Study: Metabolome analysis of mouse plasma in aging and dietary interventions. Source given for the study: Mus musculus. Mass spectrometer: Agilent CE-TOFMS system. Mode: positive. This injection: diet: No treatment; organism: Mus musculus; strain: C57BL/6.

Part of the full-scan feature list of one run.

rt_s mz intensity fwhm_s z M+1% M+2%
2210 77.062 2.9e3 24 - - -
2210 221.049 2.4e3 23 - - -
2212 66.160 1.2e4 7 - - -
2212 219.020 3.1e3 14 - - -
2214 177.022 2.3e3 5 - - -
2214 191.039 9.4e3 26 - - -
2215 425.219 7.8e3 54 - - -
2215 83.149 2.6e3 5 - - -
2216 65.836 1.2e4 5 - - -
2218 75.047 4.4e3 6 - - -
2218 67.025 3.2e3 7 - - -
2219 64.019 2.7e3 29 - - -
2220 135.002 4.4e3 7 - - -
2220 161.059 3.8e3 23 - - -
2220 385.297 2.3e3 10 - - -
2220 117.009 2.3e3 5 - - -
2222 64.858 2.5e3 4 - - -
2224 66.366 6.2e3 5 - - -
2224 64.975 2.9e3 6 - - -
2224 195.034 2.3e3 11 - - -
2224 385.290 2.6e3 25 - - -
2226 55.037 1.1e4 12 - - -
2226 182.033 2.4e3 9 - - -
2226 161.054 3.9e3 16 - - -
2227 311.260 4.5e3 17 - - -
2227 116.986 3.7e3 13 - - -
2229 67.002 3.1e3 3 - - -
2230 65.981 9.0e3 9 - - -
2232 151.094 4.6e3 39 - - -
2232 163.001 3.5e3 17 - - -
2232 66.898 3.3e3 5 - - -
2232 413.330 3.1e3 5 - - -
2232 87.082 2.5e3 41 - - -
2232 66.314 7.0e3 5 - - -
2232 84.962 2.5e3 29 - - -
2233 449.289 2.7e3 22 - - -
2234 137.038 2.5e3 21 - - -
2234 129.033 1.0e4 25 - - -
2234 93.024 6.2e3 63 - - -
2234 64.017 2.8e3 3 - - -
2234 195.028 2.7e3 41 - - -
2235 153.035 6.6e3 28 - - -
2235 182.038 2.6e3 6 - - -
2235 177.012 2.6e3 4 - - -
2235 165.008 2.3e3 7 - - -
2236 311.254 4.8e3 35 - - -
2237 68.076 2.4e3 3 - - -
2239 101.013 2.7e3 7 - - -
2240 66.160 1.3e4 31 - - -
2240 129.029 9.7e3 7 - - -
2240 66.577 4.8e3 9 - - -
2240 161.059 4.2e3 37 - - -
2240 67.266 2.7e3 7 - - -
2241 64.021 2.9e3 8 - - -
2242 66.347 6.3e3 11 - - -
2243 55.037 1.0e4 11 - - -
2244 66.029 8.5e3 12 - - -
2244 75.048 3.7e3 13 - - -
2244 182.033 2.8e3 13 - - -
2244 125.034 2.6e3 4 - - -
2245 487.366 3.1e3 9 - - -
2245 183.211 2.4e3 58 - - -
2245 101.009 2.4e3 7 - - -
2246 129.033 9.3e3 5 - - -
2246 182.038 2.6e3 15 - - -
2246 97.216 2.3e3 5 - - -
2248 116.996 5.5e3 25 - - -
2248 66.629 4.4e3 4 - - -
2248 163.001 4.0e3 9 - - -
2248 67.204 3.2e3 6 - - -
2248 165.015 2.4e3 15 - - -
2249 64.017 2.6e3 10 - - -
2249 87.082 2.5e3 21 - - -
2250 425.213 6.8e3 5 - - -
2250 129.029 9.9e3 6 - - -
2251 267.228 2.6e3 13 - - -
2252 67.266 2.6e3 5 - - -
2254 385.298 2.5e3 17 1 26 -
2254 67.432 2.3e3 5 - - -
2254 101.013 2.3e3 8 - - -
2255 125.034 3.3e3 10 - - -
2255 182.032 2.8e3 23 - - -
2256 165.008 2.4e3 13 - - -
2256 68.075 2.4e3 5 - - -
2256 135.028 3.7e3 60 - - -
2256 84.962 3.1e3 107 - - -
2257 162.996 4.6e3 56 - - -
2257 67.030 3.2e3 7 - - -
2257 251.080 2.3e3 11 - - -
2258 129.033 9.9e3 9 - - -
2258 66.502 4.9e3 9 - - -
2258 75.045 3.0e3 5 - - -
2258 67.294 2.8e3 8 - - -
2258 83.149 2.4e3 11 - - -
2258 65.818 1.1e4 7 - - -
2259 67.361 2.6e3 4 - - -
2262 129.029 9.9e3 9 - - -
2262 55.037 9.7e3 9 - - -
2262 87.084 2.6e3 5 - - -
2262 385.291 2.6e3 37 - - -
